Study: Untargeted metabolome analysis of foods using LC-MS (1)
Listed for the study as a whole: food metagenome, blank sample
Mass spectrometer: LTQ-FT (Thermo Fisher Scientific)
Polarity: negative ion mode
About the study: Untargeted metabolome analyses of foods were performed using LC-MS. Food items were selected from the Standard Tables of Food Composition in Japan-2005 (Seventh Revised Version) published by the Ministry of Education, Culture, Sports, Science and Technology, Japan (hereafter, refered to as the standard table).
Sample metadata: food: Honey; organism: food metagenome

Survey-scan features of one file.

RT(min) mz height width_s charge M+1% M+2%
24.80 225.060 2.7e5 34 1 7 -
25.01 488.172 3.6e5 31 1 20 2
25.21 179.055 9.0e4 91 - - -
25.54 225.060 2.3e5 9 - - -
25.62 225.060 2.4e5 12 - - -
25.66 365.132 1.8e5 21 1 15 -
25.66 545.192 1.6e5 21 1 21 3
25.70 179.055 9.1e4 69 - - -
25.74 692.256 2.8e5 19 1 30 5
25.78 225.060 2.3e5 19 1 7 2
25.89 653.246 1.1e6 33 1 30 5
25.89 326.122 7.9e5 40 1 13 1
25.89 506.182 7.2e5 47 1 19 2
25.93 668.231 1.7e5 61 1 25 -
26.05 706.157 5.4e4 77 1 48 -
26.48 344.132 8.7e4 26 1 19 -
26.52 225.060 2.0e5 28 1 7 -
26.56 179.055 7.8e4 75 - - -
26.84 179.055 7.8e4 42 1 9 -
27.03 179.055 5.0e4 12 - - -
27.11 225.060 2.1e5 43 1 6 -
27.47 225.060 1.7e5 14 1 8 -
27.51 179.056 5.1e4 12 - - -
28.10 179.055 7.2e4 95 - - -
28.38 225.060 1.7e5 40 1 7 -
28.38 179.055 6.7e4 53 - - -
28.78 411.183 8.4e4 22 1 19 2
28.78 179.055 7.1e4 43 1 7 -
29.26 225.060 1.4e5 14 - - -
29.34 225.060 1.5e5 29 - - -
29.82 179.055 6.3e4 55 - - -
29.90 225.060 1.5e5 14 - - -
29.90 179.055 6.0e4 50 - - -
30.46 225.060 1.5e5 29 1 7 2
30.46 179.055 6.2e4 19 - - -
30.86 225.060 1.4e5 19 - - -
31.18 573.233 5.4e4 31 1 24 -
31.22 225.060 1.5e5 17 1 7 -
31.22 179.055 5.4e4 12 - - -
31.58 179.055 6.3e4 58 - - -
31.78 225.060 1.4e5 36 - - -
31.90 225.060 1.3e5 21 - - -
31.90 179.055 5.3e4 40 1 6 -
32.06 461.161 5.0e4 17 1 24 -
32.37 179.055 5.5e4 45 - - -
32.41 225.060 1.2e5 29 - - -
32.65 179.055 5.0e4 48 - - -
32.73 225.060 1.3e5 19 1 8 -
32.81 345.116 6.7e4 19 1 15 -
32.89 179.055 5.3e4 19 - - -
32.93 573.233 6.5e4 17 1 23 3
33.01 225.060 1.3e5 28 - - -
33.09 411.183 2.0e5 19 1 15 2
33.09 357.116 5.3e4 16 1 17 7
33.28 461.161 7.5e4 16 1 24 -
33.32 299.111 8.4e4 19 1 15 -
33.32 345.116 8.4e4 16 1 13 -
33.40 225.060 1.1e5 33 - - -
33.72 573.233 1.1e5 17 1 23 3
33.76 225.060 1.2e5 21 1 7 3
33.76 179.055 5.5e4 66 - - -
33.80 411.183 2.0e5 19 1 17 1
34.07 365.132 6.3e4 16 1 16 -
34.07 179.055 5.7e4 68 - - -
34.11 225.060 1.1e5 19 - - -
34.19 225.060 1.1e5 14 - - -
34.58 225.060 1.0e5 16 - - -
34.66 411.183 8.9e5 14 1 14 1
34.66 365.178 2.0e5 14 1 15 -
34.66 547.233 1.2e5 14 1 24 -
34.66 225.060 1.1e5 47 - - -
34.70 179.055 5.3e4 85 - - -
34.98 477.156 1.1e5 17 1 19 2
35.02 395.189 5.5e4 31 1 19 -
35.18 639.205 2.2e5 17 1 25 5
35.22 225.060 1.2e5 24 1 7 -
36.01 538.223 5.3e4 32 1 30 5
36.12 377.074 7.5e4 18 1 18 -
36.12 188.034 6.9e4 20 1 12 -
36.16 188.034 7.1e4 20 1 15 -
36.16 530.145 6.9e4 37 1 24 6
36.59 225.060 9.0e4 23 - - -
36.90 353.085 8.5e4 16 1 14 -
37.10 225.060 1.0e5 31 - - -
37.21 431.151 1.5e5 17 1 16 2
37.21 477.156 1.4e5 17 1 22 2
37.42 335.132 6.3e4 26 1 15 -
37.53 379.158 9.1e4 49 1 15 -
37.65 342.117 1.3e5 19 1 14 -
37.65 387.162 1.1e5 19 1 19 -
37.88 365.178 2.5e5 14 1 14 2
37.99 315.106 8.0e4 18 1 14 -
38.03 731.249 5.7e4 111 1 32 -
38.07 685.245 9.5e4 123 1 26 -
38.51 417.136 1.2e5 14 1 16 -
38.71 431.188 7.6e4 16 1 19 -
38.74 321.153 6.6e4 14 1 13 -
38.78 523.197 3.5e5 105 1 21 3
38.78 569.201 1.9e5 69 1 22 4
38.78 225.060 9.4e4 69 - - -
